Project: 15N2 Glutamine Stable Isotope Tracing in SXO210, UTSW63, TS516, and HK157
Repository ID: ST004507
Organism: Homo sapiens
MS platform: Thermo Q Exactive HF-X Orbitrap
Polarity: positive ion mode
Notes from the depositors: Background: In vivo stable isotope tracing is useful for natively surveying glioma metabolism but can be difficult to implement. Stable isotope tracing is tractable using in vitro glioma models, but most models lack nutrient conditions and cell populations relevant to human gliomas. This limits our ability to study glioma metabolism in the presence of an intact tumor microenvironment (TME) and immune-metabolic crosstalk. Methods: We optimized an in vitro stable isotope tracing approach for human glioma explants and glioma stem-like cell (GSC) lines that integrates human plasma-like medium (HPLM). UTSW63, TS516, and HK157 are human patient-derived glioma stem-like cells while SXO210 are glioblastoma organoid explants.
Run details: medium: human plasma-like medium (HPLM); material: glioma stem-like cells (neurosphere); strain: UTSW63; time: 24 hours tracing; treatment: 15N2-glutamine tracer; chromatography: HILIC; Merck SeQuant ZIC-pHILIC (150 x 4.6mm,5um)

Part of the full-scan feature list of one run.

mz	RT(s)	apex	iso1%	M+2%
96.921	442	5.5e5	-	-
132.065	443	5.9e5	-	-
132.076	446	1.1e8	7	-
338.049	448	3.2e5	-	-
258.109	449	3.6e7	5	-
133.080	449	1.8e7	5	-
296.065	449	3.9e6	8	5
133.073	449	2.4e6	-	-
104.107	449	1.5e6	-	-
224.834	449	5.4e5	-	-
221.018	449	3.7e5	-	-
132.076	450	5.1e8	0	-
280.091	450	5.7e6	5	-
170.032	450	4.0e6	3	8
285.127	450	4.8e5	-	-
132.475	450	2.6e5	-	-
191.124	451	4.3e6	6	-
154.058	451	4.0e6	5	-
263.145	451	2.8e6	5	-
114.066	451	1.6e6	-	-
136.048	451	1.3e6	-	-
192.014	451	8.4e5	-	-
190.129	451	6.4e5	-	-
433.141	451	4.4e5	-	-
384.064	451	3.6e5	-	-
345.065	451	2.9e5	-	-
132.076	452	4.5e8	0	-
133.080	452	2.1e7	5	-
90.055	452	5.1e6	-	-
176.040	452	6.0e5	-	-
131.679	452	2.6e5	-	-
307.109	452	2.5e5	-	-
122.081	454	5.6e6	-	-
132.104	455	2.1e6	-	-
132.089	455	3.7e5	-	-
102.055	456	4.6e5	-	-
74.060	456	3.9e5	-	-
90.055	457	9.0e6	2	-
156.076	457	5.7e6	-	-
120.065	457	4.1e6	2	-
91.052	457	4.4e5	-	-
164.029	457	2.6e5	-	-
126.022	463	1.5e7	-	-
110.071	463	1.3e6	4	-
112.895	463	1.3e6	-	-
96.922	463	1.2e6	-	-
83.060	463	1.0e6	-	-
80.948	463	1.0e6	-	-
313.982	463	4.2e5	-	-
98.919	463	3.5e5	-	-
82.945	463	3.2e5	-	-
114.892	463	2.9e5	-	-
243.917	463	2.6e5	-	-
122.081	464	1.1e7	2	-
156.076	464	6.9e6	2	-
169.985	464	3.1e6	-	-
333.085	464	3.7e5	-	-
274.091	464	3.5e5	-	-
104.070	464	3.5e5	-	-
212.094	465	5.7e6	5	2
198.088	465	7.1e5	-	-
713.063	465	4.5e5	-	-
711.066	465	3.6e5	-	-
715.060	465	2.8e5	-	-
310.112	465	2.5e5	-	-
332.560	466	1.5e6	21	-
126.022	467	8.0e7	1	3
149.070	467	4.1e7	5	-
131.047	467	2.4e7	4	1
85.041	467	6.7e6	4	-
148.004	467	6.7e6	1	3
163.977	467	2.7e6	-	-
251.035	467	1.7e6	-	-
201.933	467	9.5e5	-	-
398.031	467	7.0e5	-	-
523.045	467	6.8e5	-	-
123.055	467	5.7e5	-	-
143.048	467	4.6e5	-	-
167.048	467	3.8e5	-	-
773.073	467	3.6e5	-	-
441.995	467	3.2e5	-	-
127.021	467	3.1e5	-	-
108.011	467	3.0e5	-	-
795.056	467	2.7e5	-	-
149.070	469	6.1e7	3	-
131.047	469	3.5e7	3	1
147.076	469	7.0e6	3	7
155.080	469	6.0e6	2	27
664.114	469	5.6e6	22	6
130.050	469	4.5e6	2	21
119.104	469	3.7e6	-	-
185.959	469	2.6e6	-	-
148.073	469	2.0e6	5	93
84.044	469	1.4e6	-	-
271.142	469	1.3e6	10	-
332.955	469	1.0e6	-	-
420.013	469	7.1e5	-	-
381.078	469	6.5e5	-	-
316.981	469	5.9e5	-	-
348.929	469	5.8e5	-	-
542.066	469	5.2e5	15	-
154.085	469	4.5e5	-	-
435.987	469	4.4e5	-	-
479.951	469	4.1e5	-	-
457.969	469	3.6e5	-	-
103.065	469	3.4e5	-	-
463.977	469	3.1e5	-	-
495.925	469	3.1e5	-	-
269.127	469	3.0e5	-	-
224.832	469	2.8e5	-	-
360.148	469	2.5e5	-	-
85.041	470	1.2e7	2	-
208.118	470	9.7e5	-	-
365.104	470	8.8e5	16	-
686.095	471	5.7e5	23	-
187.026	471	5.3e5	-	-
564.048	471	4.3e5	-	-
149.104	471	3.0e5	-	-
171.052	472	1.9e6	3	-
586.030	472	2.5e5	13	-
85.041	473	3.7e6	-	-
193.034	473	1.5e6	-	-
209.008	473	1.2e6	5	6
118.086	474	2.2e6	-	-
133.060	480	1.2e6	2	-
83.060	481	7.4e5	-	-
76.039	484	3.4e6	-	-
284.031	485	2.5e5	-	-
184.073	486	1.1e8	4	-
367.138	486	6.4e6	8	-
206.055	486	6.1e6	4	-
243.121	486	4.6e6	4	-
222.028	486	3.2e6	4	6
389.119	486	1.1e6	13	-
86.096	486	8.7e5	-	-
124.999	486	6.6e5	-	-
98.984	486	4.3e5	-	-
427.104	486	4.0e5	-	-
405.093	486	2.9e5	-	-
262.050	487	1.0e6	-	-
513.137	487	6.6e5	-	-
535.119	487	3.6e5	19	-
308.090	488	1.7e7	5	2
309.087	488	2.6e6	5	5
216.062	488	2.3e6	4	-
271.142	488	1.6e6	-	-
238.044	488	4.9e5	-	-
347.043	488	4.1e5	36	-
104.107	489	5.5e6	-	-
330.072	489	4.3e6	5	3
106.050	489	2.3e6	-	-
346.046	489	2.1e6	6	7
331.069	489	6.9e5	-	-
148.060	491	1.2e7	-	-
368.027	491	3.6e5	-	-
84.044	492	4.7e6	-	-
352.053	492	5.2e5	-	-
390.009	492	2.6e5	-	-
212.094	493	3.5e6	-	-
83.060	493	9.0e5	4	-
159.076	493	7.8e5	-	-
374.035	493	3.1e5	-	-
176.102	494	1.1e6	-	-
214.058	494	8.9e5	-	-
198.084	494	7.8e5	8	-
235.150	494	4.5e5	-	-
148.060	495	7.0e7	4	1
149.057	495	1.8e7	3	-
130.050	495	1.2e7	3	1
102.055	495	3.0e6	3	-
85.041	495	2.5e6	3	-
192.024	495	2.2e6	4	-
131.046	495	2.2e6	5	-
207.997	495	1.0e6	5	-
103.052	495	6.0e5	-	-
193.021	495	4.6e5	-	-
361.058	495	3.7e5	-	-
214.005	495	3.0e5	-	-
84.044	496	1.1e7	3	1
104.107	496	9.2e6	-	-
250.050	496	4.4e5	-	-
170.042	496	3.5e5	-	-
135.041	501	3.8e5	-	-
134.044	502	3.1e6	3	-
365.104	502	4.9e5	-	-
489.112	502	4.8e5	-	-
171.148	502	4.3e5	-	-
490.109	502	3.6e5	8	-
118.086	503	2.0e6	-	-
178.008	503	3.8e5	-	-
193.982	503	2.9e5	-	-
88.039	503	2.5e5	-	-
104.107	506	1.0e7	-	-
331.044	507	3.7e6	6	1
104.107	508	9.6e6	4	-
353.025	508	1.1e6	8	-
368.999	508	3.4e5	-	-
89.071	509	1.0e6	-	-
160.901	509	2.6e5	-	-
132.076	510	6.2e5	-	-
